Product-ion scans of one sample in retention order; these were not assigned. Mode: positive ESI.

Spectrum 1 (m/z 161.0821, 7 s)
"m/z","I"
"54.034","91"
"67.029","82"
"68.050","367"
"69.045","70"
"79.030","161"
"92.050","99"
"93.045","593"
"95.061","260"
"96.044","233"
"119.060","234"
"120.056","771"
"121.064","356"
"134.072","64"
"161.082","1000"

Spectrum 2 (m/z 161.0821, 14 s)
"m/z","I"
"54.034","122"
"67.030","66"
"68.050","386"
"79.030","118"
"92.050","127"
"93.045","683"
"95.061","170"
"96.045","258"
"111.056","149"
"119.061","208"
"120.056","812"
"121.064","226"
"134.071","188"
"161.082","1000"

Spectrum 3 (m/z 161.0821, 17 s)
"m/z","I"
"54.035","130"
"64.913","58"
"64.916","71"
"68.050","302"
"79.029","66"
"92.050","73"
"93.045","535"
"95.061","165"
"96.045","192"
"119.061","168"
"120.056","754"
"121.064","305"
"134.071","225"
"161.082","1000"

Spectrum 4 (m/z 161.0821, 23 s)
"m/z","I"
"66.030","42"
"67.030","55"
"68.050","385"
"92.050","47"
"93.045","622"
"95.061","217"
"96.045","204"
"119.061","75"
"120.056","802"
"121.064","208"
"125.119","41"
"134.071","193"
"139.111","38"
"161.082","1000"

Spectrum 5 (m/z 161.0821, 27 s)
"m/z","I"
"54.035","70"
"65.054","77"
"65.057","117"
"68.050","265"
"69.045","74"
"79.029","81"
"93.045","588"
"95.061","218"
"96.045","259"
"119.061","110"
"120.056","630"
"121.064","233"
"134.071","180"
"161.082","1000"

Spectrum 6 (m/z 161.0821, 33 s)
"m/z","I"
"54.034","96"
"68.050","267"
"79.030","71"
"92.050","52"
"93.045","513"
"95.061","184"
"96.045","176"
"111.056","79"
"119.060","197"
"120.056","827"
"121.064","281"
"134.071","220"
"145.981","51"
"161.082","1000"

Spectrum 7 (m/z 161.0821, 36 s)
"m/z","I"
"54.035","73"
"68.050","334"
"79.029","166"
"92.050","96"
"93.045","674"
"95.061","236"
"96.045","254"
"105.045","56"
"111.056","75"
"119.061","162"
"120.056","833"
"121.064","261"
"134.071","154"
"161.082","1000"

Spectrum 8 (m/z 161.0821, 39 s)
"m/z","I"
"54.034","145"
"68.050","361"
"79.030","48"
"92.050","92"
"93.045","712"
"95.061","231"
"96.045","235"
"107.060","72"
"111.055","48"
"119.060","246"
"120.056","950"
"121.064","237"
"134.071","182"
"161.082","1000"

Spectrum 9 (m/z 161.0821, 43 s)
"m/z","I"
"54.034","169"
"67.030","48"
"68.050","352"
"79.030","89"
"93.045","544"
"95.061","211"
"96.045","184"
"110.060","51"
"111.056","55"
"119.060","273"
"120.056","751"
"121.064","313"
"134.071","255"
"161.082","1000"

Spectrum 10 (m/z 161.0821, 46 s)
"m/z","I"
"54.034","94"
"68.050","383"
"79.030","185"
"93.045","643"
"95.061","90"
"96.045","212"
"105.045","66"
"108.056","70"
"111.056","65"
"119.060","246"
"120.056","847"
"121.064","246"
"134.071","215"
"161.082","1000"

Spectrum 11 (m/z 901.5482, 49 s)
"m/z","I"
"69.070","47"
"499.211","266"
"517.222","225"
"518.226","55"
"527.207","46"
"529.222","246"
"535.232","55"
"545.216","1000"
"546.220","176"
"555.202","80"
"563.227","46"
"573.211","292"
"574.213","50"
"605.237","125"

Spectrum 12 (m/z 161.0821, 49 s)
"m/z","I"
"54.035","64"
"67.030","89"
"68.050","219"
"79.030","191"
"80.037","56"
"93.045","419"
"95.061","98"
"96.045","120"
"119.061","103"
"120.056","721"
"121.064","558"
"134.071","241"
"135.066","67"
"161.082","1000"

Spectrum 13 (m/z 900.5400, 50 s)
"m/z","I"
"473.194","43"
"499.213","237"
"501.235","40"
"517.224","290"
"527.207","50"
"529.224","220"
"535.235","64"
"545.218","1000"
"555.203","80"
"561.212","83"
"562.219","39"
"563.228","50"
"573.213","275"
"605.239","138"

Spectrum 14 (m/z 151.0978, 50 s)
"m/z","I"
"67.030","78"
"68.033","40"
"68.050","97"
"69.045","122"
"83.061","62"
"84.056","34"
"109.077","134"
"110.072","410"
"110.084","112"
"111.079","1000"
"124.087","134"
"134.071","87"
"135.104","112"
"151.098","951"

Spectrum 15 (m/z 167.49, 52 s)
"m/z","I"
"61.011","189"
"62.991","160"
"71.930","117"
"72.938","91"
"78.014","284"
"79.022","606"
"90.948","159"
"114.986","88"
"116.909","192"
"134.920","1000"
"134.956","112"
"150.951","174"
"152.930","303"
"157.011","214"

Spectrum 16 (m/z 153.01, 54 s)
"m/z","I"
"61.011","248"
"63.007","228"
"72.938","130"
"79.022","521"
"101.014","379"
"109.011","625"
"111.969","107"
"114.003","99"
"118.016","129"
"122.942","169"
"123.008","1000"
"141.016","174"
"148.977","112"
"150.951","130"

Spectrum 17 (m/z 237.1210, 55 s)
"m/z","I"
"55.935","211"
"61.011","159"
"62.019","117"
"90.948","120"
"105.917","169"
"118.925","170"
"133.948","137"
"151.959","202"
"183.912","145"
"192.962","615"
"193.970","152"
"213.923","255"
"219.110","533"
"237.121","1000"

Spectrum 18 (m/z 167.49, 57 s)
"m/z","I"
"61.011","193"
"62.991","132"
"71.930","120"
"72.938","95"
"78.014","229"
"79.022","492"
"89.940","64"
"90.948","162"
"116.909","175"
"134.920","1000"
"134.956","106"
"150.951","138"
"152.930","335"
"157.011","373"

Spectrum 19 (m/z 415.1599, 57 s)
"m/z","I"
"83.049","327"
"111.044","314"
"129.054","193"
"163.075","422"
"173.096","266"
"177.091","1000"
"201.091","391"
"209.080","261"
"223.096","218"
"241.122","349"
"259.133","196"
"269.117","290"
"287.128","308"
"333.133","528"

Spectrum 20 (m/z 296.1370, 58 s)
"m/z","I"
"61.011","54"
"115.989","64"
"177.865","80"
"190.966","74"
"195.875","472"
"213.886","588"
"218.868","135"
"225.885","1000"
"234.988","203"
"235.989","117"
"236.880","59"
"236.984","112"
"296.136","116"

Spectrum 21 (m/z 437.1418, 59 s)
"m/z","I"
"79.022","21"
"149.024","61"
"393.115","211"
"437.142","1000"

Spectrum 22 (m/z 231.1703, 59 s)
"m/z","I"
"55.055","41"
"83.050","25"
"96.081","20"
"101.060","37"
"114.092","1000"
"115.095","34"
"131.118","193"
"213.160","114"
"214.144","60"

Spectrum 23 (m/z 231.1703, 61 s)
"m/z","I"
"55.055","49"
"83.050","27"
"96.081","24"
"101.060","37"
"114.092","1000"
"115.095","117"
"131.118","184"
"132.122","21"
"213.160","95"
"214.144","48"
"214.163","28"

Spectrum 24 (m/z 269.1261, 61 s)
"m/z","I"
"61.011","284"
"62.019","1000"
"63.027","469"
"79.022","129"
"118.943","68"
"146.946","573"
"162.951","232"
"163.959","301"
"174.812","58"
"179.954","136"
"191.954","127"
"208.954","65"
"209.965","252"
"269.126","65"

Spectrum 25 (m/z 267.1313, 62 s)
"m/z","I"
"62.019","26"
"79.022","70"
"144.947","181"
"153.100","1000"
"154.103","29"
"188.937","22"
"205.015","51"
"207.032","25"
"220.885","25"
"267.131","517"

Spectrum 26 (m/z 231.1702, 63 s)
"m/z","I"
"55.055","52"
"83.050","26"
"101.060","40"
"114.092","1000"
"115.095","40"
"131.118","196"
"213.160","127"
"214.144","57"

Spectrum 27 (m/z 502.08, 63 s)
"m/z","I"
"137.060","495"
"158.974","153"
"198.969","291"
"216.979","411"
"225.992","187"
"227.000","196"
"234.989","1000"
"244.002","169"
"249.992","330"
"263.001","172"
"268.003","323"
"292.003","176"
"304.002","409"
"370.034","506"

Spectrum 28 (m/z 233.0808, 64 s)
"m/z","I"
"63.964","180"
"141.069","94"
"159.080","180"
"161.059","176"
"165.055","1000"
"169.065","147"
"173.059","109"
"175.075","201"
"187.075","305"
"189.055","100"
"203.070","375"
"205.086","303"
"215.070","177"
"233.081","473"

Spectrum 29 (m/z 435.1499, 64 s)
"m/z","I"
"69.034","92"
"85.029","260"
"97.029","136"
"137.060","108"
"141.055","205"
"153.054","380"
"165.055","893"
"177.054","188"
"179.071","87"
"183.065","1000"
"191.070","84"
"207.065","201"
"219.065","365"
"237.076","109"

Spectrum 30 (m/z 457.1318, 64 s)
"m/z","I"
"116.900","10"
"163.037","19"
"317.084","142"
"325.088","18"
"457.132","1000"

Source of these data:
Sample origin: Euphorbiaceae
MS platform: Q-Exactive Plus
Study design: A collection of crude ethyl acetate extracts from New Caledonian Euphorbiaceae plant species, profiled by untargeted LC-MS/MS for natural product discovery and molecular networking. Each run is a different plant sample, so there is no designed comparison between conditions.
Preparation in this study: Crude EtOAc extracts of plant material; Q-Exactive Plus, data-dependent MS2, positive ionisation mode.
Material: plant crude extract
Setting: New Caledonia
Method: Q-Exactive Plus, ddMS2, positive mode
Extract: ethyl acetate
Data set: New Caledonian Euphorbiaceae part1
Tags: euphorbiaceae, new-caledonia
